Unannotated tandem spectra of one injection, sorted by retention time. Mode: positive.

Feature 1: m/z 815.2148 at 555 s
m/z, height
73.049, 10
147.066, 20
149.046, 19
167.056, 11
221.085, 30
225.042, 10
239.095, 29
266.999, 12
281.052, 34
283.049, 10
285.010, 22
299.063, 43
300.065, 13
341.016, 15
355.070, 100
356.070, 28
357.070, 16
359.029, 16
415.035, 14
429.089, 13
535.275, 15
813.569, 14

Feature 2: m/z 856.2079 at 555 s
m/z, height
223.064, 11
225.060, 6
267.004, 6
283.052, 6
286.007, 7
299.065, 10
300.061, 10
341.019, 6
342.021, 6
355.072, 41
356.070, 16
357.068, 40
358.068, 18
359.033, 10
360.028, 16
361.028, 7
371.104, 9
372.102, 9
373.099, 9
374.098, 10
431.090, 8
856.209, 100

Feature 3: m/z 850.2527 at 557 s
m/z, height
223.063, 28
224.066, 12
225.041, 7
281.050, 17
282.054, 8
285.010, 17
297.079, 9
299.065, 20
300.065, 8
341.019, 22
355.068, 100
356.069, 40
357.068, 29
359.027, 38
360.034, 8
371.101, 44
372.100, 22
373.094, 12
429.090, 17
430.091, 9
445.118, 14
808.033, 8

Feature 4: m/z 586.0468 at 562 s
m/z, height
95.085, 5
107.086, 5
247.239, 6
248.247, 4
264.271, 11
265.254, 9
282.284, 7
287.946, 4
393.971, 9
413.975, 4
455.987, 8
475.990, 17
558.014, 100
559.020, 16
584.458, 4
584.536, 10
586.048, 51

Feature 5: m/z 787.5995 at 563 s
m/z, height
148.003, 2
187.037, 100
188.039, 8
205.049, 3
488.270, 3
617.543, 6
618.554, 3
623.550, 13
624.554, 3
785.598, 6
787.599, 51

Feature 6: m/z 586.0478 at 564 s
m/z, height
177.166, 4
247.241, 5
264.270, 4
351.953, 4
393.971, 5
413.962, 5
455.986, 10
475.985, 5
558.017, 100
559.018, 8
560.018, 3
583.552, 3
586.048, 24

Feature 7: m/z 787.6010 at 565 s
m/z, height
187.036, 100
188.040, 9
205.046, 8
488.281, 3
489.285, 3
617.546, 8
618.549, 5
623.552, 13
624.555, 8
785.585, 4
787.600, 48

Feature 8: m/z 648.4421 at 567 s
m/z, height
95.084, 6
109.101, 3
123.117, 3
135.116, 2
161.131, 2
254.284, 3
264.271, 4
266.287, 17
267.298, 3
282.282, 3
284.295, 34
302.303, 14
368.392, 23
616.634, 6
634.649, 66
635.657, 10
645.489, 2
645.557, 2
646.572, 2
648.440, 100

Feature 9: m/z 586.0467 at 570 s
m/z, height
331.962, 5
362.180, 5
363.191, 6
393.977, 11
413.975, 5
418.253, 18
419.259, 5
427.256, 4
455.989, 13
474.315, 63
475.314, 17
475.996, 10
494.005, 5
530.379, 23
531.383, 8
558.018, 100
559.020, 14
560.022, 4
583.367, 4
584.410, 4
584.544, 7
586.049, 37

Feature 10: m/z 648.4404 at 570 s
m/z, height
95.085, 3
117.960, 3
247.242, 3
254.286, 5
264.268, 6
266.285, 22
284.295, 51
300.288, 4
312.331, 3
368.391, 18
369.391, 3
616.641, 7
634.649, 100
635.657, 20
645.571, 6
646.572, 3
648.441, 81

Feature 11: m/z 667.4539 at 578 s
m/z, height
95.088, 6
109.103, 7
179.144, 7
225.041, 7
231.214, 5
264.271, 15
277.219, 29
278.285, 8
282.279, 7
292.302, 14
293.301, 6
295.229, 5
310.315, 4
311.293, 5
359.028, 6
383.404, 6
495.271, 6
496.267, 10
664.600, 14
665.437, 6
665.608, 7
667.453, 100

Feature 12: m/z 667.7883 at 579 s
m/z, height
109.102, 3
135.115, 3
139.077, 3
149.045, 5
149.134, 6
179.144, 3
221.083, 3
264.268, 13
265.271, 6
277.218, 12
278.282, 4
282.275, 5
292.302, 10
295.227, 4
311.299, 5
359.028, 4
369.352, 5
496.269, 5
552.348, 3
664.603, 6
665.603, 5
667.788, 100
